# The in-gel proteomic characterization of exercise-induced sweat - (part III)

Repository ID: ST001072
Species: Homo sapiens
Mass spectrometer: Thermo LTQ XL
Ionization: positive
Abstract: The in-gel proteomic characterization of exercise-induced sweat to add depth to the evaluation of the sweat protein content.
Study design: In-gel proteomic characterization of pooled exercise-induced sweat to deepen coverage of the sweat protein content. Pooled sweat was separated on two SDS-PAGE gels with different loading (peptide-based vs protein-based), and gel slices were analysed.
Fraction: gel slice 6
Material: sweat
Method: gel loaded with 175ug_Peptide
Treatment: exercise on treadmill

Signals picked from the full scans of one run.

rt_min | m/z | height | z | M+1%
5.47 | 368.905 | 4.2e2 | - | -
5.56 | 374.887 | 4.0e2 | - | -
5.58 | 441.298 | 5.0e2 | - | -
5.61 | 350.893 | 4.2e2 | - | -
5.66 | 352.885 | 6.5e2 | - | -
5.66 | 366.924 | 5.2e2 | - | -
5.69 | 367.993 | 5.3e2 | - | -
5.71 | 361.032 | 5.9e2 | - | -
5.76 | 505.105 | 5.1e2 | - | -
5.76 | 352.922 | 4.8e2 | - | -
5.76 | 379.830 | 4.5e2 | - | -
5.78 | 1521.842 | 8.4e2 | - | -
5.78 | 394.844 | 6.1e2 | - | -
5.83 | 372.863 | 5.9e2 | - | -
5.85 | 386.855 | 5.7e2 | - | -
5.87 | 351.876 | 8.3e2 | - | -
5.87 | 378.897 | 6.2e2 | - | -
5.90 | 452.881 | 7.3e2 | - | -
5.94 | 388.893 | 9.7e2 | - | -
5.94 | 368.904 | 7.1e2 | - | -
5.94 | 350.864 | 5.0e2 | - | -
5.97 | 408.838 | 4.5e2 | - | -
5.99 | 372.859 | 9.3e2 | - | -
6.02 | 428.842 | 1.0e3 | - | -
6.05 | 369.843 | 4.2e2 | - | -
6.13 | 371.883 | 7.6e2 | - | -
6.13 | 399.804 | 7.1e2 | - | -
6.13 | 377.900 | 5.3e2 | - | -
6.17 | 403.964 | 5.8e2 | - | -
6.17 | 353.872 | 5.0e2 | - | -
6.17 | 432.859 | 4.5e2 | - | -
6.18 | 430.838 | 5.0e2 | - | -
6.21 | 490.829 | 4.8e2 | - | -
6.21 | 386.893 | 4.3e2 | - | -
6.24 | 441.299 | 5.6e2 | - | -
6.36 | 418.869 | 8.3e2 | - | -
6.36 | 414.271 | 4.8e2 | - | -
6.36 | 442.846 | 3.9e2 | - | -
6.47 | 408.831 | 6.1e2 | - | -
6.59 | 352.923 | 6.2e2 | - | -
6.61 | 682.886 | 6.8e2 | - | -
6.64 | 455.860 | 6.4e2 | - | -
6.64 | 353.802 | 3.6e2 | - | -
6.66 | 376.845 | 5.4e2 | - | -
6.66 | 358.873 | 4.7e2 | - | -
6.76 | 1521.731 | 4.5e2 | - | -
6.79 | 460.952 | 8.2e2 | - | -
6.79 | 534.970 | 6.4e2 | - | -
6.86 | 369.123 | 1.3e3 | - | -
6.91 | 476.003 | 5.9e2 | - | -
6.91 | 403.964 | 5.3e2 | - | -
6.91 | 490.055 | 5.1e2 | - | -
6.91 | 432.085 | 3.8e2 | - | -
6.95 | 475.378 | 8.1e2 | - | -
6.98 | 384.150 | 9.2e2 | - | -
6.98 | 367.993 | 5.9e2 | - | -
6.98 | 577.127 | 5.7e2 | - | -
7.01 | 505.105 | 4.7e2 | - | -
7.01 | 549.023 | 4.5e2 | - | -
7.04 | 373.081 | 1.2e3 | - | -
7.04 | 357.073 | 6.9e2 | - | -
7.07 | 563.075 | 4.7e2 | - | -
7.10 | 504.107 | 6.2e2 | - | -
7.13 | 404.961 | 4.9e2 | - | -
7.25 | 406.133 | 1.5e4 | 1 | 17
7.25 | 365.106 | 3.5e3 | - | -
7.25 | 527.159 | 1.5e3 | - | -
7.27 | 441.298 | 1.1e3 | - | -
7.27 | 376.900 | 1.1e3 | - | -
7.27 | 552.190 | 9.6e2 | - | -
7.27 | 689.212 | 5.9e2 | - | -
7.30 | 366.176 | 5.5e3 | 1 | 6
7.30 | 390.138 | 3.5e3 | 1 | 14
7.30 | 413.267 | 3.1e3 | 1 | 26
7.30 | 508.249 | 1.5e3 | - | -
7.30 | 422.127 | 9.6e2 | - | -
7.30 | 376.122 | 8.6e2 | - | -
7.35 | 388.122 | 1.9e4 | - | -
7.35 | 393.298 | 3.5e3 | 1 | 27
7.49 | 381.866 | 3.6e3 | - | -
7.49 | 354.884 | 3.2e3 | - | -
7.49 | 360.915 | 2.8e3 | - | -
7.49 | 598.870 | 2.3e3 | - | -
7.49 | 428.851 | 2.2e3 | - | -
7.49 | 500.813 | 1.9e3 | - | -
7.49 | 398.892 | 1.6e3 | - | -
7.49 | 611.835 | 1.2e3 | - | -
7.49 | 1011.719 | 8.0e2 | - | -
7.65 | 428.919 | 3.6e3 | - | -
7.65 | 585.913 | 1.7e3 | - | -
7.65 | 491.848 | 1.6e3 | - | -
7.65 | 543.775 | 1.2e3 | - | -
7.65 | 568.886 | 1.1e3 | - | -
7.65 | 750.764 | 1.0e3 | - | -
7.81 | 709.817 | 4.2e3 | - | -
7.81 | 590.868 | 3.5e3 | - | -
7.81 | 421.858 | 2.0e3 | - | -
7.81 | 845.792 | 1.8e3 | - | -
7.81 | 875.746 | 1.4e3 | - | -
7.81 | 446.888 | 1.1e3 | - | -
7.81 | 600.865 | 8.8e2 | - | -
7.81 | 369.859 | 8.2e2 | - | -
7.81 | 861.779 | 8.1e2 | - | -
7.81 | 562.899 | 8.1e2 | - | -
7.81 | 360.907 | 7.7e2 | - | -
7.81 | 533.810 | 7.6e2 | - | -
7.81 | 479.855 | 7.6e2 | - | -
7.81 | 633.840 | 7.2e2 | - | -
7.81 | 489.930 | 6.7e2 | - | -
7.81 | 385.915 | 6.3e2 | - | -
7.81 | 599.843 | 5.3e2 | - | -
7.97 | 723.806 | 3.7e3 | - | -
7.97 | 832.823 | 3.7e3 | 1 | 21
7.97 | 619.822 | 2.4e3 | - | -
7.97 | 693.807 | 1.9e3 | - | -
7.97 | 411.946 | 1.6e3 | - | -
7.97 | 417.886 | 1.3e3 | - | -
7.97 | 720.827 | 1.2e3 | - | -
7.97 | 614.842 | 1.0e3 | - | -
7.97 | 354.930 | 1.0e3 | - | -
7.97 | 457.896 | 8.8e2 | - | -
7.97 | 361.890 | 8.7e2 | - | -
7.97 | 736.823 | 8.5e2 | - | -
7.97 | 438.875 | 7.3e2 | - | -
7.97 | 498.848 | 7.0e2 | - | -
7.97 | 856.802 | 6.9e2 | - | -
7.97 | 533.854 | 6.7e2 | - | -
7.97 | 636.848 | 6.5e2 | - | -
7.97 | 653.814 | 6.2e2 | - | -
7.97 | 536.851 | 5.8e2 | - | -
7.97 | 943.777 | 4.3e2 | - | -
8.13 | 553.855 | 1.0e4 | 1 | 54
8.13 | 457.873 | 5.4e3 | - | -
8.13 | 507.820 | 2.6e3 | - | -
8.13 | 573.842 | 2.2e3 | - | -
8.13 | 649.788 | 1.9e3 | - | -
8.13 | 660.877 | 1.7e3 | - | -
8.13 | 497.865 | 1.6e3 | - | -
8.13 | 373.884 | 1.5e3 | - | -
8.13 | 600.848 | 1.1e3 | - | -
8.13 | 378.917 | 1.0e3 | - | -
8.13 | 732.821 | 7.5e2 | - | -
8.13 | 765.752 | 7.4e2 | - | -
8.13 | 986.761 | 6.9e2 | - | -
8.13 | 437.888 | 6.0e2 | - | -
8.13 | 609.812 | 6.0e2 | - | -
8.13 | 533.870 | 4.7e2 | - | -
8.29 | 434.907 | 6.8e3 | - | -
8.29 | 761.760 | 3.3e3 | - | -
8.29 | 587.855 | 3.2e3 | - | -
8.29 | 487.824 | 2.5e3 | - | -
8.29 | 842.779 | 2.2e3 | - | -
8.29 | 587.830 | 1.9e3 | - | -
8.29 | 461.850 | 1.5e3 | - | -
8.29 | 868.729 | 1.2e3 | - | -
8.29 | 727.783 | 1.2e3 | - | -
8.29 | 429.951 | 9.9e2 | - | -
8.29 | 594.809 | 9.5e2 | - | -
8.29 | 390.872 | 8.6e2 | - | -
8.29 | 722.776 | 8.2e2 | - | -
8.29 | 1027.693 | 8.0e2 | - | -
8.29 | 633.793 | 7.8e2 | - | -
8.29 | 408.920 | 7.6e2 | - | -
8.29 | 539.827 | 7.1e2 | - | -
8.29 | 456.846 | 6.8e2 | - | -
8.29 | 546.860 | 6.6e2 | - | -
8.29 | 1114.729 | 6.1e2 | - | -
8.29 | 530.894 | 6.1e2 | - | -
8.29 | 480.843 | 6.1e2 | - | -
8.29 | 480.863 | 5.6e2 | - | -
8.29 | 384.896 | 5.4e2 | - | -
8.29 | 847.797 | 4.0e2 | - | -
8.45 | 696.848 | 1.2e4 | - | -
8.45 | 801.784 | 2.2e3 | - | -
8.45 | 446.868 | 2.0e3 | - | -
8.45 | 897.735 | 2.0e3 | - | -
8.45 | 763.798 | 1.9e3 | - | -
8.45 | 602.795 | 1.8e3 | - | -
8.45 | 591.808 | 1.5e3 | - | -
8.45 | 742.748 | 1.5e3 | - | -
8.45 | 736.775 | 9.6e2 | - | -
8.45 | 513.813 | 9.6e2 | - | -
8.45 | 1004.705 | 8.8e2 | - | -
8.45 | 767.791 | 7.6e2 | - | -
8.45 | 529.833 | 7.5e2 | - | -
8.45 | 399.006 | 6.3e2 | - | -
8.45 | 578.883 | 6.2e2 | - | -
8.45 | 624.788 | 5.9e2 | - | -
8.45 | 450.875 | 5.4e2 | - | -
8.45 | 393.890 | 5.1e2 | - | -
8.45 | 937.759 | 4.8e2 | - | -
8.45 | 471.920 | 3.8e2 | - | -
8.59 | 424.897 | 3.5e4 | 1 | 6
8.59 | 430.914 | 2.9e4 | - | -
8.59 | 560.872 | 2.4e4 | - | -
8.59 | 576.845 | 1.0e4 | - | -
8.59 | 535.850 | 8.7e3 | - | -
8.59 | 416.902 | 5.4e3 | - | -
8.59 | 706.803 | 3.7e3 | - | -
8.59 | 588.838 | 3.5e3 | - | -
8.59 | 689.830 | 3.1e3 | - | -
8.59 | 464.873 | 2.8e3 | - | -
8.59 | 470.874 | 2.5e3 | - | -
8.59 | 581.891 | 2.5e3 | - | -
8.59 | 702.865 | 2.3e3 | - | -
8.59 | 711.771 | 2.3e3 | - | -
8.59 | 469.866 | 2.3e3 | - | -
8.59 | 962.782 | 1.8e3 | - | -
8.59 | 705.800 | 1.7e3 | - | -
8.59 | 575.848 | 1.7e3 | - | -
8.59 | 745.788 | 1.2e3 | - | -
8.59 | 468.850 | 1.2e3 | - | -
8.59 | 866.760 | 1.1e3 | - | -
8.59 | 578.836 | 1.1e3 | - | -
8.59 | 807.800 | 1.0e3 | - | -
8.59 | 1098.756 | 1.0e3 | - | -
8.59 | 380.884 | 9.9e2 | - | -
8.59 | 358.877 | 9.8e2 | - | -
8.59 | 838.840 | 9.5e2 | - | -
8.59 | 543.944 | 9.5e2 | - | -
8.59 | 683.819 | 9.3e2 | - | -
8.59 | 612.841 | 8.2e2 | - | -
8.59 | 866.782 | 8.0e2 | - | -
8.59 | 611.812 | 7.5e2 | - | -
8.59 | 362.899 | 7.4e2 | - | -
8.59 | 755.742 | 7.3e2 | - | -
8.59 | 905.748 | 7.2e2 | - | -
8.59 | 426.952 | 6.9e2 | - | -
8.59 | 614.866 | 6.5e2 | - | -
8.59 | 623.798 | 6.1e2 | - | -
8.59 | 600.823 | 5.8e2 | - | -
8.59 | 579.772 | 5.7e2 | - | -
8.59 | 959.741 | 5.6e2 | - | -
8.59 | 711.822 | 5.5e2 | - | -
8.59 | 1002.751 | 5.2e2 | - | -
8.59 | 552.937 | 4.8e2 | - | -
8.59 | 591.871 | 4.5e2 | - | -
8.59 | 602.829 | 4.3e2 | - | -
8.75 | 440.870 | 1.4e4 | - | -
8.75 | 572.866 | 6.2e3 | - | -
8.75 | 557.832 | 5.6e3 | - | -
8.75 | 625.785 | 4.8e3 | - | -
8.75 | 566.889 | 4.0e3 | - | -
8.75 | 570.828 | 3.5e3 | - | -
8.75 | 569.825 | 3.5e3 | - | -
8.75 | 714.811 | 2.7e3 | - | -
8.75 | 712.820 | 2.7e3 | - | -
8.75 | 874.746 | 2.7e3 | - | -
8.75 | 399.875 | 2.7e3 | - | -
8.75 | 506.836 | 2.3e3 | - | -
8.75 | 442.908 | 2.2e3 | - | -
8.75 | 472.904 | 2.1e3 | - | -
8.75 | 611.856 | 1.7e3 | - | -
8.75 | 436.891 | 1.6e3 | - | -
8.75 | 530.837 | 1.6e3 | - | -
8.75 | 843.768 | 1.6e3 | - | -
8.75 | 891.719 | 1.5e3 | - | -
8.75 | 441.924 | 1.4e3 | - | -
8.75 | 520.830 | 1.1e3 | - | -
8.75 | 517.847 | 9.4e2 | - | -
8.75 | 492.862 | 8.4e2 | - | -
8.75 | 620.809 | 8.3e2 | - | -
8.75 | 574.851 | 8.1e2 | - | -
8.75 | 464.890 | 8.1e2 | - | -
8.75 | 696.807 | 7.5e2 | - | -
8.75 | 586.858 | 6.4e2 | - | -
8.75 | 534.971 | 6.4e2 | - | -
8.75 | 415.865 | 6.2e2 | - | -
8.75 | 459.917 | 6.1e2 | - | -
8.75 | 364.889 | 6.0e2 | - | -
8.75 | 787.750 | 5.6e2 | - | -
8.75 | 858.752 | 5.5e2 | - | -
8.75 | 610.823 | 5.4e2 | - | -
8.75 | 747.809 | 5.4e2 | - | -
8.75 | 1163.668 | 5.3e2 | - | -
8.75 | 872.750 | 5.1e2 | - | -
8.75 | 647.794 | 5.0e2 | - | -
8.75 | 488.885 | 4.7e2 | - | -
8.84 | 439.868 | 7.8e3 | - | -
8.84 | 690.831 | 5.8e3 | - | -
8.84 | 448.878 | 5.7e3 | - | -
8.84 | 738.770 | 3.9e3 | 1 | 25
8.84 | 826.806 | 3.7e3 | 1 | 23
8.84 | 627.823 | 3.1e3 | - | -
8.84 | 859.781 | 2.5e3 | 1 | 37
8.84 | 606.772 | 2.3e3 | 1 | 38
8.84 | 978.754 | 2.2e3 | - | -
8.84 | 848.795 | 1.8e3 | - | -
8.84 | 823.766 | 1.8e3 | - | -
8.84 | 544.895 | 1.3e3 | - | -
8.84 | 724.812 | 1.3e3 | - | -
8.84 | 772.771 | 1.2e3 | - | -
8.84 | 603.827 | 1.2e3 | - | -
8.84 | 350.885 | 1.2e3 | - | -
8.84 | 769.768 | 1.1e3 | - | -
8.84 | 428.890 | 1.0e3 | - | -
8.84 | 643.796 | 9.9e2 | - | -
8.84 | 555.917 | 9.2e2 | - | -
8.84 | 452.864 | 8.8e2 | - | -
8.84 | 483.846 | 8.6e2 | - | -
8.84 | 782.779 | 8.4e2 | - | -
8.84 | 514.844 | 7.4e2 | - | -
8.84 | 379.917 | 7.1e2 | - | -
8.84 | 847.746 | 7.1e2 | - | -
8.84 | 829.784 | 6.9e2 | - | -
8.84 | 394.858 | 6.8e2 | - | -
8.84 | 724.824 | 6.5e2 | - | -
8.84 | 560.830 | 6.4e2 | - | -
8.84 | 460.870 | 6.3e2 | - | -
8.84 | 598.785 | 5.4e2 | - | -
8.84 | 863.757 | 4.7e2 | - | -
8.84 | 872.800 | 4.5e2 | - | -
8.84 | 377.933 | 4.4e2 | - | -
8.84 | 836.761 | 4.0e2 | - | -
8.95 | 376.888 | 2.8e3 | - | -
8.95 | 431.918 | 1.7e3 | - | -
8.95 | 730.806 | 1.7e3 | - | -
8.95 | 968.799 | 1.5e3 | - | -
8.95 | 785.763 | 1.2e3 | - | -
8.95 | 469.890 | 1.1e3 | - | -
8.95 | 430.873 | 1.1e3 | - | -
8.95 | 707.794 | 8.7e2 | - | -
8.95 | 491.926 | 8.3e2 | - | -
8.95 | 577.847 | 8.1e2 | - | -
8.95 | 366.885 | 7.3e2 | - | -
8.95 | 446.883 | 7.0e2 | - | -
8.95 | 551.859 | 6.9e2 | - | -
8.95 | 354.078 | 6.8e2 | - | -
8.95 | 702.823 | 6.5e2 | - | -
8.95 | 495.808 | 6.4e2 | - | -
8.95 | 447.881 | 6.3e2 | - | -
8.95 | 1104.775 | 6.0e2 | - | -
8.95 | 797.758 | 5.9e2 | - | -
8.95 | 612.889 | 5.8e2 | - | -
8.95 | 838.799 | 5.4e2 | - | -
8.95 | 495.829 | 4.7e2 | - | -
8.95 | 1043.666 | 4.5e2 | - | -
8.95 | 902.712 | 4.4e2 | - | -
9.07 | 687.790 | 1.3e3 | - | -
9.07 | 459.868 | 8.3e2 | - | -
9.07 | 719.865 | 7.4e2 | - | -
9.07 | 995.758 | 7.2e2 | - | -
9.07 | 465.842 | 6.8e2 | - | -
9.07 | 504.850 | 4.9e2 | - | -
9.23 | 712.760 | 9.0e2 | - | -
9.23 | 412.872 | 7.9e2 | - | -
9.23 | 487.877 | 7.8e2 | - | -
9.23 | 473.843 | 6.9e2 | - | -
9.23 | 566.848 | 6.3e2 | - | -
9.34 | 559.811 | 6.0e3 | 1 | 30
9.34 | 446.826 | 3.4e3 | - | -
9.34 | 435.907 | 3.1e3 | - | -
9.34 | 566.829 | 2.8e3 | - | -
9.34 | 436.871 | 1.8e3 | - | -
9.34 | 695.787 | 1.6e3 | - | -
9.34 | 445.825 | 9.7e2 | - | -
9.34 | 576.785 | 9.3e2 | - | -
9.34 | 585.797 | 9.0e2 | - | -
9.34 | 451.874 | 8.4e2 | - | -
9.34 | 572.846 | 6.8e2 | - | -
9.34 | 715.775 | 6.3e2 | - | -
9.34 | 481.837 | 4.6e2 | - | -
9.48 | 423.836 | 8.7e3 | 1 | 37
9.48 | 430.854 | 7.4e3 | - | -
9.48 | 418.881 | 4.5e3 | - | -
9.48 | 405.831 | 4.0e3 | 1 | 21
9.48 | 689.770 | 3.6e3 | - | -
9.48 | 454.834 | 2.4e3 | - | -
9.48 | 442.847 | 1.9e3 | - | -
9.48 | 586.794 | 1.8e3 | - | -
9.48 | 541.807 | 1.8e3 | - | -
9.48 | 671.764 | 1.6e3 | - | -
9.48 | 705.742 | 1.6e3 | - | -
9.48 | 470.829 | 1.5e3 | - | -
9.48 | 696.787 | 1.4e3 | - | -
9.48 | 584.791 | 1.3e3 | - | -
9.48 | 825.744 | 1.2e3 | - | -
9.48 | 744.726 | 1.2e3 | - | -
9.48 | 660.816 | 1.2e3 | - | -
9.48 | 702.804 | 1.2e3 | - | -
9.48 | 578.823 | 1.1e3 | - | -
9.48 | 460.952 | 9.7e2 | - | -
9.48 | 441.847 | 9.6e2 | - | -
9.48 | 565.865 | 9.4e2 | - | -
9.48 | 365.839 | 9.3e2 | - | -
9.48 | 408.872 | 9.1e2 | - | -
9.48 | 572.786 | 8.9e2 | - | -
9.48 | 582.741 | 8.8e2 | - | -
9.48 | 563.789 | 8.6e2 | - | -
9.48 | 557.816 | 7.3e2 | - | -
9.48 | 678.807 | 4.9e2 | - | -
9.48 | 532.870 | 4.0e2 | - | -
9.56 | 386.830 | 6.0e3 | - | -
9.56 | 376.821 | 5.7e3 | - | -
9.56 | 381.875 | 4.9e3 | - | -
9.56 | 429.793 | 4.6e3 | - | -
9.56 | 398.803 | 4.3e3 | - | -
9.56 | 394.862 | 3.6e3 | - | -
9.56 | 419.882 | 3.3e3 | - | -
9.56 | 413.926 | 2.8e3 | - | -
